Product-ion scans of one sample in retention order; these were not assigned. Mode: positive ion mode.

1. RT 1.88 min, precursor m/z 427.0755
	427.0757   20.8
	399.0784   4.9
	381.0666   3.3
	351.0591   4.7
	333.0484   4.7
	321.0488   33.2
	309.0496   2.8
	306.9915   3.0
	302.0546   4.8
	291.0387   21.0
	279.0388   39.6
	273.0276   8.7
	265.0221   16.8
	261.0278   100.0
	243.0172   15.7
	237.0282   3.4
	231.0168   3.3
	219.0176   8.7
	201.0069   12.4
	189.0069   9.8
	170.9971   9.3
	158.9969   5.2
	128.1001   2.1
	84.9117   7.0

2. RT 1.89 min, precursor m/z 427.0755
	427.0746   17.2
	351.0589   4.5
	321.0485   38.6
	318.9898   8.3
	306.9897   5.6
	302.0540   4.7
	291.0391   18.1
	288.9770   6.1
	279.0388   38.3
	273.0280   10.9
	265.0225   13.5
	264.9775   6.3
	261.0280   100.0
	243.0166   14.5
	237.0273   3.9
	219.0179   15.3
	201.0075   8.5
	192.9598   3.6
	189.0071   8.1
	182.9967   4.4
	170.9965   6.8
	158.9961   4.3
	84.9117   3.5
	57.0784   2.3

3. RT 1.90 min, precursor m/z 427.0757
	427.0788   15.4
	351.0593   7.4
	337.8115   6.4
	337.7761   13.3
	333.0473   6.4
	321.0492   37.8
	318.9908   7.0
	291.0392   14.5
	288.9828   6.5
	279.0379   46.6
	273.0283   12.5
	265.0241   19.1
	261.0278   100.0
	243.0183   17.6
	237.0296   6.3
	236.2696   5.2
	219.0186   9.7
	203.0241   5.8
	201.0073   13.3
	170.9963   13.5
	158.9988   5.3
	129.0974   5.0
	94.9926   4.6
	84.0569   4.2

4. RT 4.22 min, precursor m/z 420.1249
	258.0732   94.4
	257.0705   68.7
	256.0681   100.0
	255.0648   37.6

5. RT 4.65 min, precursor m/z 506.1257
	258.0733   55.4
	257.0706   60.1
	256.0682   100.0
	255.0649   53.6

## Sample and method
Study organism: Viridiplantae
MS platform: Orbitrap Fusion
Setting: botanical garden, adult live plants
Data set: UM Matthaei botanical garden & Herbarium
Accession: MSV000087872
